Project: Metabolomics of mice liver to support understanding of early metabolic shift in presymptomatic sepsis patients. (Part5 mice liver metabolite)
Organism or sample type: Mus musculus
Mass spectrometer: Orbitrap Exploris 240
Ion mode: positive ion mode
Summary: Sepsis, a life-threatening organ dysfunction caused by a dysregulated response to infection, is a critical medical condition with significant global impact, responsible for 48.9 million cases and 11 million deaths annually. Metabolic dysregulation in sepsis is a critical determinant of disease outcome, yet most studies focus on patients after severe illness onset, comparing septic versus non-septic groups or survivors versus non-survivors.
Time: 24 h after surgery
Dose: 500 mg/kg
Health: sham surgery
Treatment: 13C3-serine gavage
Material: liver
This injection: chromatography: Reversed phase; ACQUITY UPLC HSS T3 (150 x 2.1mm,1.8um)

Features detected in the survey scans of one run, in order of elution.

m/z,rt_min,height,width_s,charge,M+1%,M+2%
484.828,3.30,1.2e5,81,1,19,-
462.825,3.30,1.2e5,81,-,-,-
112.051,3.34,3.9e5,5,1,5,-
278.117,3.34,2.2e5,5,1,11,-
244.093,3.34,2.0e5,5,1,13,-
251.106,3.36,3.2e5,5,1,10,-
286.122,3.39,3.0e5,7,1,10,4
246.145,3.49,1.7e5,5,1,10,-
201.087,3.52,9.9e4,5,1,12,-
175.108,3.55,2.5e5,4,1,9,-
72.081,3.55,1.1e5,7,-,-,-
107.070,3.56,1.7e5,7,-,-,-
118.086,3.59,8.5e5,8,-,-,-
118.943,3.60,1.5e5,85,-,-,-
89.964,3.61,8.4e5,113,-,-,-
264.873,3.61,3.4e5,122,1,6,-
313.310,3.65,2.3e5,341,-,-,-
136.062,3.67,2.1e5,5,1,7,-
135.969,3.69,4.4e5,138,-,-,-
263.889,3.69,2.7e5,123,-,-,-
118.086,3.73,8.2e5,5,-,-,-
246.145,3.76,4.4e5,5,1,11,-
86.096,3.79,6.5e5,2,-,-,-
282.883,3.79,1.3e5,122,-,-,-
239.113,3.79,1.2e5,5,-,-,-
69.070,3.83,1.0e5,6,-,-,-
232.027,3.84,1.6e5,5,-,-,-
116.107,3.85,3.5e5,5,1,6,-
257.247,3.94,1.5e5,313,-,-,-
374.166,3.94,1.3e5,5,1,23,-
118.086,3.96,9.0e5,9,-,-,-
73.969,4.01,2.9e5,133,-,-,-
242.089,4.02,4.0e5,5,1,7,8
189.123,4.02,2.6e5,5,1,8,-
95.153,4.04,7.2e5,5,1,6,2
140.152,4.06,1.7e5,4,-,-,-
260.172,4.07,4.1e5,6,1,10,-
88.076,4.07,2.1e5,7,-,-,-
118.086,4.08,1.1e6,8,-,-,-
150.055,4.11,5.9e5,7,1,9,-
168.066,4.11,5.6e5,7,1,8,-
176.972,4.12,2.3e5,190,-,-,-
118.086,4.13,1.0e6,3,-,-,-
69.045,4.13,4.4e5,3,-,-,-
119.959,4.16,1.3e5,93,-,-,-
384.188,4.16,1.2e5,7,1,18,-
232.027,4.18,5.8e5,5,1,6,10
87.100,4.18,3.8e5,5,-,-,-
447.203,4.18,2.3e5,4,1,36,-
317.116,4.18,1.2e5,4,-,-,-
345.224,4.19,1.3e5,6,1,16,-
252.144,4.20,1.0e5,18,-,-,-
162.956,4.22,2.6e5,120,-,-,-
221.095,4.23,1.5e5,6,1,21,-
163.940,4.23,1.0e5,115,-,-,-
118.086,4.25,1.0e6,4,-,-,-
69.045,4.25,4.6e5,54,-,-,-
367.143,4.25,1.6e5,4,-,-,-
143.081,4.25,1.5e5,3,-,-,-
119.959,4.25,1.5e5,6,-,-,-
265.112,4.25,1.4e5,4,-,-,-
239.113,4.26,2.4e5,3,-,-,-
261.094,4.26,2.1e5,3,-,-,-
148.977,4.26,2.0e5,50,-,-,-
118.966,4.26,1.9e5,36,-,-,-
256.139,4.26,1.9e5,3,-,-,-
215.994,4.26,1.3e5,2,-,-,-
145.050,4.26,1.2e5,3,-,-,-
219.134,4.27,6.3e5,4,1,14,-
114.091,4.27,2.6e5,21,1,11,-
254.139,4.27,1.6e5,4,1,11,-
140.056,4.29,1.9e5,4,-,-,-
295.066,4.30,6.7e5,3,-,-,-
138.043,4.30,5.6e5,4,1,6,-
90.055,4.30,3.7e5,4,-,-,-
175.002,4.30,2.8e5,4,1,9,-
132.065,4.30,1.5e5,4,-,-,-
236.971,4.30,1.4e5,4,-,-,-
335.006,4.31,5.5e5,5,1,16,41
232.129,4.32,3.9e5,3,1,10,-
118.086,4.33,1.1e6,13,-,-,-
288.203,4.33,1.1e6,3,1,11,-
81.053,4.33,1.5e5,18,-,-,-
225.126,4.33,1.1e5,7,-,-,-
215.994,4.34,1.4e5,5,-,-,-
193.064,4.34,1.1e5,4,-,-,-
181.026,4.35,1.2e5,4,-,-,-
167.091,4.38,7.3e5,9,1,7,-
146.118,4.38,4.6e5,8,1,9,-
75.044,4.38,9.7e4,9,-,-,-
152.107,4.39,5.1e5,8,1,11,-
139.050,4.39,1.3e5,3,-,-,-
262.128,4.40,7.9e5,3,1,13,-
228.098,4.40,4.6e5,3,-,-,-
226.082,4.40,2.4e5,3,-,-,-
250.080,4.40,2.4e5,3,-,-,-
246.145,4.40,1.9e5,4,-,-,-
264.101,4.40,1.2e5,4,-,-,-
202.071,4.40,1.1e5,3,-,-,-
83.060,4.40,9.4e4,20,-,-,-
189.073,4.41,6.5e5,8,1,7,-
403.230,4.41,3.9e5,3,-,-,-
282.006,4.41,2.9e5,4,-,-,-
269.113,4.41,1.6e5,3,-,-,-
123.044,4.43,3.9e5,4,-,-,-
147.044,4.43,3.0e5,4,-,-,-
395.233,4.43,2.6e5,2,-,-,-
119.049,4.43,1.8e5,3,-,-,-
204.063,4.43,1.8e5,3,-,-,-
338.182,4.44,1.0e6,3,-,-,-
205.118,4.44,2.1e5,3,1,18,-
187.108,4.45,1.5e5,3,-,-,-
207.080,4.46,3.0e5,4,-,-,-
258.181,4.46,1.3e5,3,-,-,-
233.113,4.46,1.3e5,3,-,-,-
221.095,4.47,1.1e6,4,1,10,-
269.161,4.47,3.9e5,4,1,15,-
345.225,4.47,3.5e5,3,-,-,-
104.053,4.47,2.6e5,4,-,-,-
202.119,4.47,2.1e5,4,-,-,-
508.796,4.47,1.3e5,3,-,-,-
304.139,4.49,1.0e6,3,-,-,-
261.094,4.49,8.4e5,3,1,13,-
258.108,4.49,8.0e5,3,-,-,-
126.066,4.49,5.7e5,3,-,-,-
239.113,4.49,5.6e5,3,-,-,-
204.087,4.49,5.2e5,4,-,-,-
256.139,4.49,4.6e5,3,-,-,-
236.113,4.49,3.2e5,3,-,-,-
145.050,4.49,2.8e5,3,-,-,-
186.076,4.49,2.1e5,4,-,-,-
163.060,4.49,1.3e5,3,-,-,-
349.110,4.49,1.1e5,4,-,-,-
126.055,4.49,1.0e5,5,-,-,-
295.102,4.49,9.7e4,2,-,-,-
258.095,4.50,1.1e5,3,-,-,-
292.685,4.51,1.0e6,2,-,-,-
309.091,4.51,9.1e5,3,2,48,-
667.078,4.51,4.2e5,3,1,69,95
260.197,4.51,3.8e5,3,-,-,-
74.060,4.51,2.9e5,61,-,-,-
130.050,4.51,2.6e5,4,-,-,-
186.124,4.51,2.4e5,3,-,-,-
227.102,4.51,2.3e5,3,-,-,-
318.177,4.51,1.7e5,2,-,-,-
217.118,4.51,1.2e5,4,-,-,-
279.101,4.52,1.1e6,2,-,-,-
249.108,4.52,3.0e5,2,-,-,-
85.028,4.52,2.4e5,4,-,-,-
331.234,4.52,2.2e5,3,-,-,-
116.071,4.52,1.7e5,50,-,-,-
102.091,4.52,1.5e5,3,-,-,-
405.072,4.52,1.4e5,3,-,-,-
223.612,4.52,1.3e5,3,2,29,-
671.089,4.52,1.2e5,3,-,-,-
84.960,4.52,1.1e5,197,-,-,-
371.113,4.53,1.0e6,2,1,18,-
377.197,4.53,8.9e5,3,-,-,-
282.120,4.53,6.6e5,3,-,-,-
119.959,4.53,1.7e5,17,-,-,-
344.155,4.55,1.2e5,6,-,-,-
204.134,4.55,1.0e5,3,-,-,-
247.129,4.56,1.0e6,3,1,16,-
523.299,4.56,7.2e5,3,1,28,-
187.108,4.56,3.7e5,3,-,-,-
276.101,4.56,2.6e5,4,-,-,-
208.653,4.56,1.9e5,3,-,-,-
289.113,4.56,1.8e5,2,-,-,-
416.298,4.56,1.4e5,3,-,-,-
317.218,4.57,5.3e5,3,-,-,-
175.023,4.57,4.2e5,3,-,-,-
252.965,4.57,2.0e5,3,-,-,-
154.025,4.57,1.5e5,3,-,-,-
397.219,4.58,1.0e6,3,1,17,-
175.108,4.60,9.0e5,3,-,-,-
344.147,4.60,7.4e5,3,1,14,-
310.140,4.60,7.1e5,3,-,-,-
104.071,4.60,4.7e5,3,-,-,-
283.129,4.60,3.9e5,3,-,-,-
229.118,4.60,2.7e5,3,-,-,-
262.140,4.60,2.6e5,3,-,-,-
297.108,4.60,1.5e5,3,-,-,-
319.161,4.60,1.4e5,3,-,-,-
283.033,4.61,3.8e5,3,-,-,-
133.050,4.61,2.9e5,2,-,-,-
345.002,4.61,2.5e5,3,-,-,-
270.069,4.61,2.1e5,2,1,27,-
444.926,4.61,1.4e5,3,-,-,-
468.220,4.61,1.2e5,3,-,-,-
154.123,4.61,1.0e5,3,-,-,-
221.095,4.62,8.6e5,3,-,-,-
150.058,4.62,1.5e5,3,1,14,-
402.246,4.62,1.3e5,3,-,-,-
403.092,4.62,1.3e5,3,-,-,-
217.118,4.62,1.1e5,3,-,-,-
292.143,4.62,1.0e5,3,-,-,-
90.055,4.64,3.5e5,3,-,-,-
130.050,4.64,1.6e5,3,-,-,-
219.097,4.64,1.6e5,3,-,-,-
241.080,4.64,1.2e5,3,-,-,-
288.144,4.65,3.6e5,3,1,12,-
215.103,4.65,1.7e5,4,-,-,-
222.656,4.65,1.2e5,3,-,-,-
278.117,4.66,5.0e5,3,-,-,-
232.129,4.66,2.2e5,3,-,-,-
287.669,4.66,1.9e5,3,-,-,-
214.119,4.66,1.9e5,3,-,-,-
268.500,4.66,1.5e5,3,-,-,-
304.139,4.66,1.1e5,3,-,-,-
136.062,4.66,1.0e5,20,-,-,-
247.129,4.67,1.0e6,3,1,12,-
338.075,4.67,5.3e5,3,-,-,-
288.659,4.67,3.4e5,2,2,25,-
196.181,4.67,3.1e5,3,-,-,-
576.310,4.67,2.1e5,3,-,-,-
210.112,4.67,1.9e5,7,-,-,-
86.060,4.67,1.5e5,5,-,-,-
442.052,4.67,1.0e5,3,-,-,-
383.138,4.68,2.3e5,3,-,-,-
495.256,4.68,1.5e5,3,-,-,-
147.076,4.68,1.2e5,3,-,-,-
586.848,4.68,1.1e5,3,2,97,-
204.134,4.69,1.5e5,3,-,-,-
359.204,4.70,4.2e5,3,-,-,-
291.648,4.70,3.5e5,3,-,-,-
582.288,4.70,3.2e5,3,-,-,-
252.123,4.70,1.6e5,10,1,16,-
124.052,4.72,1.0e6,2,1,5,-
303.166,4.72,4.0e5,3,-,-,-
96.044,4.72,1.9e5,23,-,-,-
325.148,4.72,1.8e5,3,-,-,-
119.959,4.72,1.5e5,109,-,-,-
307.025,4.73,1.1e6,3,1,15,48
260.197,4.73,3.9e5,3,-,-,-
202.004,4.73,2.3e5,4,-,-,-
250.144,4.73,1.5e5,9,-,-,-
145.037,4.73,1.5e5,2,-,-,-
299.693,4.73,1.4e5,3,-,-,-
79.042,4.73,1.4e5,3,-,-,-
240.991,4.73,1.4e5,2,-,-,-
159.013,4.73,1.2e5,101,-,-,-
204.002,4.73,9.5e4,5,-,-,-
145.049,4.74,2.4e5,3,-,-,-
222.980,4.74,1.4e5,3,-,-,-
215.139,4.75,5.4e5,4,1,12,-
251.106,4.75,3.3e5,2,-,-,-
374.240,4.75,1.1e5,3,-,-,-
294.181,4.76,8.2e5,3,1,17,-
86.096,4.76,3.2e5,3,-,-,-
172.170,4.76,9.3e4,6,-,-,-
267.134,4.77,2.9e5,2,-,-,-
500.319,4.77,1.6e5,3,-,-,-
443.801,4.78,3.4e5,3,2,53,-
377.197,4.78,2.9e5,3,-,-,-
211.033,4.78,2.2e5,2,-,-,-
296.203,4.78,1.7e5,3,-,-,-
265.182,4.78,1.3e5,3,-,-,-
324.195,4.78,1.3e5,3,-,-,-
286.187,4.78,1.0e5,3,-,-,-
303.145,4.80,6.9e5,3,1,19,-
300.084,4.80,6.6e5,3,1,10,-
233.113,4.80,2.9e5,3,-,-,-
202.107,4.80,2.0e5,3,-,-,-
166.072,4.80,1.5e5,3,-,-,-
427.230,4.80,1.3e5,2,-,-,-
339.059,4.81,1.1e6,3,-,-,-
112.051,4.81,2.2e5,3,-,-,-
97.028,4.81,2.2e5,3,-,-,-
488.264,4.81,1.9e5,2,-,-,-
126.066,4.82,4.0e5,3,-,-,-
72.044,4.82,3.2e5,3,-,-,-
302.182,4.82,2.7e5,2,-,-,-
114.055,4.82,2.2e5,3,-,-,-
407.207,4.82,1.2e5,2,-,-,-
408.711,4.83,6.2e5,3,2,40,-
236.128,4.83,3.4e5,11,1,14,-
245.161,4.83,2.1e5,2,-,-,-
261.661,4.83,1.9e5,4,2,25,-
156.138,4.84,2.2e5,4,-,-,-
264.101,4.84,1.4e5,3,-,-,-
118.086,4.85,9.7e5,19,-,-,-
238.093,4.85,3.4e5,3,-,-,-
215.103,4.85,2.0e5,4,-,-,-
416.261,4.85,2.0e5,2,-,-,-
311.124,4.85,1.9e5,3,-,-,-
217.068,4.85,1.0e5,14,-,-,-
407.251,4.87,3.5e5,4,2,42,-
386.113,4.87,2.0e5,3,-,-,-
260.149,4.87,1.4e5,3,-,-,-
222.656,4.87,1.2e5,2,-,-,-
252.159,4.88,9.3e5,10,1,16,-
205.118,4.88,3.0e5,3,-,-,-
358.712,4.89,1.3e5,3,-,-,-
212.206,4.89,1.0e5,4,2,29,-
271.065,4.91,8.9e5,3,1,8,-
217.057,4.91,5.2e5,3,-,-,-
174.051,4.91,4.2e5,3,-,-,-
254.038,4.91,3.2e5,3,-,-,-
359.240,4.91,2.5e5,2,-,-,-
287.039,4.91,1.9e5,3,-,-,-
345.224,4.91,1.5e5,3,-,-,-
164.057,4.92,5.9e5,3,-,-,-
165.041,4.92,3.9e5,3,-,-,-
186.039,4.92,9.5e4,3,-,-,-
154.050,4.94,1.1e6,3,1,11,-
175.048,4.94,5.9e5,3,-,-,-
251.064,4.94,5.5e5,3,-,-,-
168.066,4.94,3.3e5,3,-,-,-
113.035,4.94,3.2e5,3,-,-,-
260.197,4.94,2.8e5,3,-,-,-
166.050,4.94,1.5e5,4,-,-,-
117.055,4.94,1.5e5,16,-,-,-
81.033,4.94,9.2e4,3,-,-,-
253.118,4.95,5.8e5,3,-,-,-
356.745,4.95,3.7e5,3,2,39,-
238.144,4.95,2.7e5,16,-,-,-
430.241,4.95,1.3e5,3,-,-,-
311.665,4.95,1.2e5,3,-,-,-
176.092,4.97,1.8e5,3,-,-,-
178.123,4.97,1.3e5,10,-,-,-
231.134,4.97,1.1e5,4,-,-,-
445.241,4.99,6.3e5,3,3,67,-
482.236,4.99,2.5e5,3,-,-,-
667.358,4.99,2.2e5,3,-,-,-
359.240,4.99,1.1e5,3,-,-,-
239.103,5.00,6.3e5,3,-,-,-
385.129,5.00,4.5e5,3,-,-,-
478.108,5.00,3.0e5,3,1,25,-
86.096,5.01,7.9e5,3,-,-,-
139.050,5.01,6.4e5,3,-,-,-
322.107,5.01,3.6e5,3,-,-,-
467.267,5.01,2.0e5,3,-,-,-
161.032,5.01,2.0e5,3,-,-,-
140.034,5.01,1.7e5,3,-,-,-
246.206,5.01,1.3e5,3,-,-,-
320.170,5.02,9.6e5,3,1,15,-
453.123,5.02,8.9e5,2,-,-,-
268.104,5.02,5.3e5,3,-,-,-
253.505,5.03,6.4e5,3,3,41,-
436.272,5.03,1.8e5,3,-,-,-
359.265,5.03,1.1e5,4,-,-,-
444.229,5.04,7.1e5,3,2,38,-
515.192,5.04,5.5e5,2,-,-,-
471.220,5.04,4.3e5,2,-,-,-
359.240,5.04,3.6e5,3,-,-,-
387.271,5.04,3.2e5,3,-,-,-
276.144,5.04,2.0e5,3,-,-,-
446.272,5.04,2.0e5,3,-,-,-
374.719,5.04,1.9e5,3,-,-,-
257.113,5.04,1.3e5,3,-,-,-
575.125,5.05,1.1e6,3,1,21,-
153.066,5.05,8.9e5,3,1,12,-
80.049,5.05,8.0e5,20,-,-,-
138.043,5.05,6.3e5,3,-,-,-
369.013,5.05,5.4e5,3,1,16,-
599.090,5.05,4.1e5,3,1,30,55
313.126,5.05,3.0e5,3,1,13,-
140.056,5.05,2.1e5,3,-,-,-
272.098,5.05,1.8e5,3,-,-,-
365.218,5.05,1.6e5,3,-,-,-
389.240,5.05,1.6e5,3,-,-,-
457.154,5.05,1.4e5,3,-,-,-
317.182,5.05,1.1e5,4,-,-,-
459.268,5.05,1.1e5,3,-,-,-
310.176,5.06,1.1e6,8,1,16,-
442.769,5.06,4.9e5,3,2,39,-
409.219,5.06,1.8e5,3,-,-,-
388.256,5.06,1.0e5,3,-,-,-
375.235,5.06,1.0e5,5,-,-,-
417.246,5.08,3.3e5,3,-,-,-
542.623,5.08,1.4e5,3,-,-,-
201.123,5.08,1.4e5,3,-,-,-
217.118,5.08,1.3e5,3,-,-,-
502.785,5.08,1.1e5,3,2,75,-
543.290,5.08,9.3e4,3,-,-,-
223.118,5.09,1.0e6,22,1,9,-
118.086,5.09,9.6e5,14,-,-,-
274.176,5.09,3.0e5,4,-,-,-
627.175,5.09,2.5e5,3,-,-,-
345.225,5.09,1.5e5,3,-,-,-
307.122,5.09,1.3e5,3,-,-,-
316.187,5.09,1.2e5,3,-,-,-
348.037,5.09,1.1e5,4,-,-,-
314.091,5.10,7.7e5,3,2,37,-
288.203,5.10,6.7e5,3,-,-,-
245.100,5.10,4.4e5,22,1,11,-
315.095,5.10,4.4e5,3,2,42,-
629.181,5.10,1.5e5,3,-,-,-
411.235,5.11,8.8e5,3,1,19,-
205.053,5.11,6.1e5,3,-,-,-
284.099,5.11,4.3e5,3,-,-,-
152.057,5.11,3.7e5,3,-,-,-
199.180,5.11,2.7e5,24,1,14,-
145.050,5.11,2.1e5,3,-,-,-
269.113,5.11,2.0e5,4,-,-,-
189.123,5.12,6.0e5,3,-,-,-
331.198,5.12,3.9e5,3,-,-,-
490.599,5.12,3.2e5,3,3,75,-
284.124,5.12,2.0e5,3,-,-,-
326.182,5.12,1.7e5,3,-,-,-
